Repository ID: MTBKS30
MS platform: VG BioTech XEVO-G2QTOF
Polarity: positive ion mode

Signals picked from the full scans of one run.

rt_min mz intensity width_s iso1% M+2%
6.81 419.267 1.6e2 2 - -
6.81 922.414 1.5e2 3 - -
6.81 503.265 1.3e2 3 - -
6.82 502.286 2.7e2 3 - -
6.82 523.203 2.0e2 3 - -
6.82 113.017 1.3e2 13 - -
6.82 599.317 2.0e2 3 - -
6.82 268.179 1.8e2 4 - -
6.82 490.329 1.8e2 2 - -
6.82 506.312 1.3e2 5 - -
6.82 148.060 1.2e2 5 - -
6.83 454.273 2.7e2 3 - -
6.84 485.262 2.7e2 6 - -
6.84 567.225 1.6e2 4 - -
6.84 1105.742 1.1e2 14 - -
6.87 211.166 1.3e2 7 - -
6.87 997.488 1.1e2 10 - -
6.88 516.225 4.8e2 8 - -
6.88 757.363 3.9e2 5 - -
6.88 634.322 2.2e2 9 - -
6.88 228.192 2.1e2 8 - -
6.88 518.308 2.0e2 5 - -
6.88 255.213 1.7e2 6 - -
6.88 1019.579 1.6e2 8 - -
6.91 506.241 6.8e2 4 - -
6.91 749.379 4.0e2 10 34 -
6.91 530.318 3.4e2 8 - -
6.91 283.628 3.1e2 9 - -
6.91 497.217 1.9e2 5 - -
6.93 995.516 6.6e2 9 69 -
6.93 181.124 2.8e2 6 - -
6.93 209.154 2.0e2 8 - -
6.95 487.271 5.5e2 6 - -
6.95 266.165 3.0e2 10 - -
6.95 224.164 2.7e2 6 - -
6.99 675.258 5.8e2 4 68 -
6.99 465.222 2.2e2 4 - -
6.99 407.295 1.1e2 7 - -
6.99 437.268 4.9e2 7 - -
6.99 447.204 4.2e2 6 - -
6.99 142.122 3.2e2 6 - -
7.00 90.507 1.5e2 4 - -
7.01 441.300 2.0e2 2 - -
7.01 471.274 5.3e2 7 42 -
7.01 438.282 1.8e2 2 - -
7.01 130.969 1.5e2 4 - -
7.01 271.243 1.5e2 2 - -
7.01 611.154 1.3e2 6 - -
7.02 469.250 4.6e2 3 - -
7.02 979.496 2.5e2 3 - -
7.02 455.277 2.4e2 4 - -
7.02 224.165 2.4e2 3 - -
7.02 454.273 3.2e2 4 - -
7.02 399.233 2.8e2 4 - -
7.02 517.323 2.6e2 4 - -
7.03 958.563 3.1e2 3 - -
7.03 425.310 1.8e2 3 - -
7.03 365.147 1.6e2 2 - -
7.04 418.251 4.2e2 4 - -
7.04 510.231 2.5e2 4 - -
7.04 452.256 2.0e2 3 - -
7.04 489.294 1.7e2 5 - -
7.05 533.219 2.1e2 3 - -
7.05 223.064 1.7e2 2 - -
7.05 454.265 2.2e2 10 - -
7.05 514.305 1.9e2 3 - -
7.05 185.154 1.6e2 5 - -
7.06 509.224 4.5e2 2 - -
7.06 365.139 2.9e2 1 - -
7.06 517.346 1.5e2 2 - -
7.06 141.983 1.3e2 8 - -
7.06 534.223 1.2e2 3 - -
7.06 128.951 1.2e2 5 - -
7.06 139.986 2.0e2 3 - -
7.06 94.045 1.9e2 4 - -
7.06 437.254 1.8e2 2 - -
7.06 149.931 1.5e2 3 - -
7.06 551.235 1.3e2 2 - -
7.07 90.506 2.7e2 8 - -
7.07 111.520 2.2e2 4 - -
7.07 539.272 1.6e2 3 - -
7.07 624.293 1.4e2 3 - -
7.07 147.116 1.4e2 3 - -
7.07 102.033 1.9e2 2 - -
7.07 112.518 1.4e2 5 - -
7.08 142.125 1.8e2 1 - -
7.08 493.231 1.3e2 2 - -
7.08 611.171 1.6e2 2 - -
7.08 156.991 1.2e2 6 - -
7.08 551.244 1.2e2 6 - -
7.08 511.245 1.2e2 5 - -
7.08 214.089 2.6e2 3 - -
7.08 529.268 1.6e2 4 - -
7.08 147.930 1.6e2 7 - -
7.08 148.060 1.5e2 5 - -
7.08 91.505 1.5e2 6 - -
7.08 171.992 1.2e2 5 - -
7.09 110.019 3.5e2 4 - -
7.09 163.039 2.5e2 3 - -
7.09 186.957 1.9e2 3 - -
7.09 487.268 1.8e2 2 - -
7.09 502.275 1.4e2 5 - -
7.09 449.242 1.4e2 1 - -
7.09 89.507 1.4e2 4 - -
7.10 530.306 2.7e2 1 - -
7.10 130.964 2.4e2 5 - -
7.10 528.240 1.6e2 1 - -
7.10 311.200 3.3e2 5 - -
7.10 449.234 2.7e2 5 - -
7.10 529.252 2.2e2 4 - -
7.11 286.185 3.4e2 4 - -
7.11 111.522 1.8e2 5 - -
7.11 224.168 1.7e2 5 - -
7.11 163.042 1.2e2 6 - -
7.12 527.240 5.5e2 6 - -
7.12 486.294 2.2e2 5 - -
7.12 978.553 1.4e2 5 - -
7.12 130.009 1.2e2 4 - -
7.12 197.155 1.2e2 5 - -
7.14 506.311 3.2e2 4 - -
7.14 977.572 1.9e2 5 - -
7.14 209.155 1.3e2 6 - -
7.15 472.266 2.3e2 5 - -
7.15 113.016 1.8e2 4 - -
7.15 516.313 1.5e2 4 - -
7.15 275.628 1.4e2 5 - -
7.15 131.534 1.3e2 4 - -
7.15 305.128 1.3e2 4 - -
7.15 489.304 1.2e2 2 - -
7.16 509.230 4.0e2 5 - -
7.17 533.332 1.7e2 5 - -
7.17 532.317 1.5e2 4 - -
7.17 227.162 1.3e2 2 - -
7.17 488.297 4.7e2 2 - -
7.17 506.324 2.8e2 3 47 -
7.17 535.344 2.8e2 2 - -
7.17 516.343 2.1e2 2 - -
7.17 253.220 1.5e2 2 - -
7.17 111.518 1.2e2 3 - -
7.18 977.555 2.8e2 5 - -
7.18 265.159 2.6e2 5 - -
7.18 283.171 5.4e2 5 - -
7.18 171.102 3.5e2 3 - -
7.18 417.244 2.0e2 2 28 -
7.18 455.276 1.3e2 3 - -
7.19 301.180 2.6e2 5 - -
7.19 128.105 1.2e2 6 - -
7.19 471.280 4.9e2 2 - -
7.19 182.983 1.8e2 4 - -
7.19 467.248 1.5e2 4 - -
7.19 302.179 1.1e2 2 - -
7.20 186.982 1.6e2 3 - -
7.20 128.951 1.5e2 2 - -
7.20 153.127 1.4e2 2 - -
7.20 995.491 1.1e2 2 - -
7.21 975.475 2.3e2 5 - -
7.21 199.171 1.9e2 7 - -
7.21 436.252 1.8e2 6 - -
7.21 171.991 1.4e2 7 - -
7.21 185.154 1.4e2 7 - -
7.22 508.217 6.9e2 6 - -
7.22 512.305 2.7e2 5 - -
7.22 423.295 1.2e2 6 - -
7.23 976.482 4.4e2 3 - -
7.23 487.278 4.3e2 6 - -
7.23 416.237 2.5e2 5 - -
7.23 91.501 1.8e2 2 - -
7.24 508.235 1.9e2 7 - -
7.24 469.259 1.6e2 6 - -
7.26 419.256 2.5e2 4 - -
7.26 224.166 2.4e2 5 - -
7.26 169.980 1.4e2 6 - -
7.29 490.319 2.3e2 4 - -
7.29 511.242 1.9e2 5 - -
7.29 195.994 1.8e2 5 - -
7.29 188.955 1.2e2 6 - -
7.30 158.961 6.2e2 18 - -
7.30 204.135 1.6e2 4 - -
7.30 171.140 1.5e2 6 - -
7.30 158.001 1.4e2 2 - -
7.30 608.284 1.4e2 4 - -
7.30 624.287 1.4e2 11 - -
7.30 169.082 1.3e2 3 - -
7.31 113.017 1.6e2 4 - -
7.31 199.163 1.3e2 2 - -
7.32 156.991 1.3e2 3 - -
7.32 471.675 1.2e2 3 - -
7.32 283.164 2.1e2 2 - -
7.32 154.990 1.2e2 2 - -
7.33 228.267 1.7e2 3 - -
7.33 94.045 1.7e2 2 - -
7.33 171.151 1.2e2 2 - -
7.33 169.980 2.0e2 2 - -
7.33 507.228 1.7e2 2 - -
7.34 293.205 1.7e2 2 - -
7.34 111.522 2.8e2 2 - -
7.34 499.247 1.7e2 2 - -
7.34 253.222 1.4e2 3 - -
7.35 112.518 1.7e2 1 - -
7.35 595.170 1.7e2 1 - -
7.35 469.258 1.6e2 4 - -
7.35 147.930 1.6e2 4 - -
7.35 499.237 4.0e2 3 - -
7.35 184.982 2.7e2 4 - -
7.35 507.207 1.6e2 3 - -
7.35 295.218 1.3e2 1 - -
7.35 230.247 3.9e2 3 - -
7.35 507.216 1.9e2 2 - -
7.35 186.956 1.7e2 2 - -
7.35 130.968 1.3e2 2 - -
7.36 163.035 2.2e2 2 - -
7.36 509.230 1.6e2 1 - -
7.36 223.986 1.5e2 2 - -
7.36 90.506 2.5e2 5 - -
7.36 224.159 2.3e2 3 - -
7.36 487.280 1.9e2 2 - -
7.36 251.205 1.3e2 2 - -
7.36 433.230 1.3e2 4 - -
7.37 499.226 3.0e2 3 - -
7.37 139.988 2.3e2 3 - -
7.37 486.285 2.2e2 2 - -
7.37 283.171 2.1e2 3 - -
7.37 130.050 1.5e2 8 - -
7.38 454.264 4.2e2 3 - -
7.38 268.181 3.8e2 3 - -
7.38 471.264 3.5e2 3 - -
7.38 190.955 1.4e2 9 - -
7.38 527.241 6.4e2 3 - -
7.38 285.610 2.5e2 3 - -
7.38 532.329 1.6e2 6 - -
7.38 1015.522 1.5e2 2 - -
7.38 275.625 1.5e2 1 - -
7.38 188.953 1.2e2 1 - -
7.38 149.931 1.1e2 15 - -
7.39 284.617 4.1e2 3 - -
7.39 517.238 2.3e2 5 - -
7.39 514.310 2.0e2 6 - -
7.39 141.984 1.4e2 5 - -
7.40 534.342 4.1e2 3 - -
7.40 305.127 3.6e2 3 - -
7.40 417.244 2.8e2 5 - -
7.40 611.161 2.1e2 5 - -
7.40 94.047 1.5e2 5 - -
7.41 423.290 2.6e2 4 - -
7.41 472.274 2.0e2 5 - -
7.41 504.295 1.8e2 3 - -
7.41 265.161 1.6e2 3 - -
7.41 441.299 2.1e2 5 - -
7.41 507.213 1.7e2 3 - -
7.42 535.232 2.8e2 5 - -
7.42 509.241 1.4e2 5 - -
7.42 190.961 1.3e2 8 - -
7.45 111.522 2.8e2 5 - -
7.45 245.081 2.4e2 4 - -
7.45 171.994 1.3e2 6 - -
7.45 171.136 1.1e2 4 - -
7.46 261.050 3.1e2 4 - -
7.46 488.290 2.1e2 6 - -
7.46 163.039 1.7e2 14 - -
7.46 153.130 1.4e2 6 - -
7.46 265.157 2.0e2 6 - -
7.46 186.982 1.4e2 4 - -
7.46 421.277 1.2e2 2 - -
7.47 223.096 3.4e2 5 - -
7.47 142.123 2.9e2 15 - -
7.47 102.033 1.8e2 2 - -
7.47 223.988 1.3e2 6 - -
7.47 94.045 2.2e2 8 - -
7.47 154.990 1.3e2 2 - -
7.47 130.969 1.2e2 4 - -
7.48 519.239 2.2e2 5 - -
7.48 608.287 2.0e2 3 - -
7.48 171.151 2.0e2 2 - -
7.48 245.077 1.4e2 4 - -
7.48 156.989 1.3e2 4 - -
7.49 184.987 3.1e2 7 - -
7.49 171.143 2.8e2 2 - -
7.49 188.960 1.6e2 4 - -
7.49 471.272 1.5e2 4 - -
7.49 441.312 1.5e2 3 - -
7.50 519.248 2.6e2 2 - -
7.50 449.225 1.2e2 3 - -
7.51 224.159 2.3e2 4 - -
7.51 130.050 1.7e2 3 - -
7.51 186.979 1.3e2 2 - -
7.51 186.959 1.2e2 3 - -
7.51 537.262 2.7e2 5 - -
7.51 169.980 1.9e2 8 - -
7.51 128.107 1.5e2 3 - -
7.52 128.949 1.8e2 2 - -
7.52 182.962 1.4e2 2 - -
7.52 251.200 1.3e2 2 - -
7.52 441.300 1.9e2 2 - -
7.52 423.283 1.1e2 3 - -
7.53 110.022 3.1e2 2 - -
7.53 224.166 2.5e2 2 - -
7.53 91.503 2.2e2 2 - -
7.53 113.016 1.6e2 9 - -
7.53 169.090 1.6e2 2 - -
7.53 674.378 1.3e2 2 - -
7.54 453.262 2.1e2 3 29 -
7.54 153.126 1.8e2 5 - -
7.54 471.281 1.2e2 2 - -
7.54 253.218 1.1e2 1 - -
7.54 177.051 2.8e2 1 - -
7.54 532.310 1.5e2 2 - -
7.55 171.150 1.6e2 5 - -
7.55 224.171 2.4e2 2 - -
7.55 141.983 1.3e2 6 - -
7.56 496.269 3.9e2 4 - -
7.57 496.280 3.4e2 4 - -
7.57 942.331 1.6e2 4 - -
7.60 267.179 2.3e2 9 - -
7.60 553.227 2.1e2 4 - -
7.60 471.269 1.3e2 4 - -
7.61 532.303 2.6e2 5 - -
7.61 90.507 3.6e2 13 - -
7.61 224.165 2.4e2 5 - -
7.61 441.300 1.2e2 3 - -
7.61 498.272 5.7e2 6 - -
7.61 295.225 1.7e2 4 - -
7.61 130.964 1.2e2 4 - -
7.62 139.984 1.3e2 3 - -
7.62 148.059 1.3e2 9 - -
7.62 436.255 2.5e2 2 - -
7.62 186.981 2.2e2 5 - -
7.62 130.052 1.8e2 2 - -
7.62 223.991 1.2e2 4 - -
7.63 1003.830 1.6e2 2 - -
7.63 437.259 3.4e2 2 - -
7.63 142.121 2.7e2 4 - -
7.63 498.282 2.2e2 2 - -
7.63 94.045 1.5e2 2 - -
7.63 269.206 2.1e2 1 - -
7.63 489.294 1.7e2 2 - -
7.63 91.504 1.6e2 3 - -
7.63 1003.572 1.4e2 2 - -
7.64 489.310 3.2e2 2 - -
7.64 163.042 2.0e2 4 - -
7.64 128.951 1.4e2 4 - -
7.64 437.280 1.2e2 3 - -
7.64 209.060 6.3e2 5 - -
7.64 112.518 2.2e2 7 - -
7.64 265.158 1.8e2 2 - -
7.64 149.928 1.6e2 6 - -
7.64 223.986 1.3e2 4 - -
7.66 311.202 3.0e2 4 - -
7.66 158.001 1.4e2 3 - -
7.66 186.956 1.3e2 6 - -
7.67 516.329 6.9e2 2 - -
7.67 417.239 5.3e2 2 - -
7.67 311.196 3.3e2 4 - -
7.67 224.162 2.6e2 3 - -
7.67 265.161 2.2e2 3 - -
7.67 169.088 2.2e2 3 - -
7.68 453.261 3.9e2 4 - -
7.68 437.269 1.7e2 3 - -
7.68 611.152 1.4e2 2 - -
7.68 281.250 1.4e2 3 - -
7.68 111.521 2.6e2 7 - -
7.68 130.967 1.2e2 7 - -
7.69 1003.311 2.8e2 2 - -
7.69 510.241 2.2e2 4 - -
7.69 185.153 2.1e2 2 - -
7.69 153.127 1.4e2 3 - -
7.69 303.051 1.2e2 4 - -
7.69 514.315 1.2e2 5 - -
7.70 516.339 4.2e2 6 - -
7.70 112.519 1.9e2 2 - -
7.70 532.330 1.7e2 4 - -
7.70 156.990 1.4e2 5 - -
7.71 452.255 1.4e2 2 - -
7.71 325.094 2.5e2 5 - -
7.71 510.230 2.2e2 7 - -
7.72 172.169 5.7e2 4 - -
7.72 267.172 4.0e2 5 - -
7.72 493.182 2.4e2 3 - -
7.72 549.147 2.2e2 4 37 -
7.72 308.117 1.5e2 3 - -
7.72 131.533 1.5e2 8 - -
7.72 521.288 1.3e2 5 - -
7.72 512.218 4.9e2 3 - -
7.72 188.956 1.7e2 5 - -
7.72 608.299 1.6e2 4 - -
7.72 497.276 1.4e2 3 - -
7.73 493.193 1.3e2 4 - -
7.73 190.958 1.2e2 8 - -
7.76 471.272 2.3e2 5 - -
7.76 325.592 1.7e2 4 - -
7.76 182.986 1.5e2 5 - -
7.76 186.979 2.0e2 6 - -
7.77 141.982 1.5e2 1 - -
7.77 1003.551 1.2e2 4 - -
7.77 525.229 1.2e2 3 - -
7.77 113.016 2.1e2 3 - -
7.78 469.260 3.1e2 6 - -
7.78 267.179 2.2e2 3 - -
7.78 283.606 1.3e2 2 - -
7.79 199.171 3.1e2 2 - -
7.79 158.964 3.0e2 4 - -
